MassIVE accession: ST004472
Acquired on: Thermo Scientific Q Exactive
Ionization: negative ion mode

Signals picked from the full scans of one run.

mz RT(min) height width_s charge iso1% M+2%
442.086 11.63 4.2e4 10 - - -
463.107 11.63 4.2e4 10 - - -
202.048 11.66 3.2e5 34 - - -
274.061 11.66 3.1e5 17 - - -
281.107 11.66 2.1e5 15 - - -
393.086 11.66 1.9e5 8 1 21 42
214.833 11.66 1.9e5 13 - - -
222.015 11.66 1.9e5 31 - - -
232.050 11.66 1.9e5 15 - - -
258.083 11.66 1.8e5 18 - - -
155.082 11.66 1.3e5 10 - - -
313.119 11.66 1.2e5 11 - - -
319.127 11.66 9.8e4 13 - - -
236.096 11.66 9.6e4 13 - - -
398.124 11.66 9.2e4 15 - - -
379.091 11.66 9.1e4 7 - - -
560.164 11.66 9.0e4 8 - - -
247.990 11.66 8.6e4 24 - - -
349.091 11.66 7.5e4 8 - - -
329.152 11.66 6.0e4 16 - - -
260.007 11.66 5.6e4 17 - - -
216.830 11.66 5.4e4 15 - - -
354.086 11.66 5.2e4 7 - - -
225.795 11.66 4.8e4 14 - - -
297.145 11.66 4.8e4 8 - - -
251.097 11.66 4.8e4 13 - - -
118.051 11.66 4.4e4 16 - - -
112.999 11.66 4.3e4 99 - - -
263.082 11.66 4.3e4 33 - - -
180.038 11.66 4.1e4 40 - - -
379.112 11.68 2.4e5 8 - - -
233.150 11.68 2.2e5 10 - - -
212.834 11.68 2.1e5 14 - - -
135.894 11.68 2.0e5 27 - - -
254.106 11.68 2.0e5 11 - - -
156.064 11.68 2.0e5 16 - - -
76.970 11.68 1.8e5 30 - - -
166.983 11.68 1.4e5 41 - - -
221.154 11.68 1.4e5 16 - - -
205.004 11.68 1.4e5 10 - - -
315.113 11.68 1.3e5 7 - - -
224.165 11.68 1.1e5 18 - - -
236.105 11.68 1.1e5 23 - - -
331.118 11.68 1.0e5 10 - - -
215.997 11.68 1.0e5 11 - - -
200.054 11.68 9.7e4 16 - - -
132.900 11.68 9.1e4 27 - - -
223.798 11.68 8.4e4 15 - - -
221.800 11.68 7.9e4 14 - - -
100.933 11.68 7.6e4 14 - - -
123.858 11.68 7.3e4 15 - - -
96.977 11.68 7.3e4 27 - - -
534.151 11.68 6.6e4 13 - - -
284.267 11.68 6.3e4 17 - - -
124.905 11.68 6.1e4 14 - - -
315.141 11.68 5.4e4 8 - - -
213.059 11.68 4.8e4 8 - - -
294.029 11.68 4.7e4 8 - - -
113.061 11.68 4.2e4 20 - - -
99.926 11.70 1.3e5 24 - - -
92.928 11.70 1.2e5 16 - - -
356.171 11.70 1.1e5 21 - - -
215.032 11.70 1.1e5 14 - - -
120.016 11.70 1.0e5 16 - - -
190.039 11.70 1.0e5 18 - - -
192.061 11.70 8.7e4 7 - - -
214.048 11.70 8.7e4 14 - - -
292.033 11.70 8.2e4 15 - - -
415.067 11.70 7.7e4 10 - - -
98.967 11.70 7.3e4 14 - - -
121.014 11.70 6.7e4 21 - - -
289.108 11.70 6.5e4 10 - - -
352.093 11.70 6.2e4 6 - - -
220.971 11.70 5.9e4 18 - - -
210.015 11.70 5.9e4 28 - - -
170.082 11.70 5.7e4 20 - - -
123.945 11.70 5.6e4 37 - - -
157.050 11.70 4.7e4 37 - - -
207.002 11.70 4.7e4 7 - - -
205.867 11.70 4.6e4 14 - - -
283.020 11.70 4.2e4 23 - - -
119.947 11.73 2.9e5 23 - - -
210.999 11.73 2.3e5 37 - - -
238.067 11.73 1.1e5 13 - - -
137.892 11.73 7.8e4 26 - - -
168.066 11.73 7.7e4 20 - - -
242.052 11.73 6.7e4 16 - - -
179.056 11.73 6.0e4 11 - - -
209.934 11.73 6.0e4 19 - - -
225.051 11.73 5.3e4 16 - - -
159.066 11.73 5.2e4 21 - - -
203.869 11.73 5.1e4 14 - - -
236.063 11.73 4.8e4 14 - - -
293.016 11.73 4.6e4 18 - - -
180.030 11.73 4.5e4 26 - - -
78.919 11.73 4.5e4 40 - - -
200.023 11.73 4.3e4 16 - - -
262.028 11.73 4.3e4 14 - - -
217.029 11.73 4.1e4 9 - - -
116.057 11.75 2.1e5 13 - - -
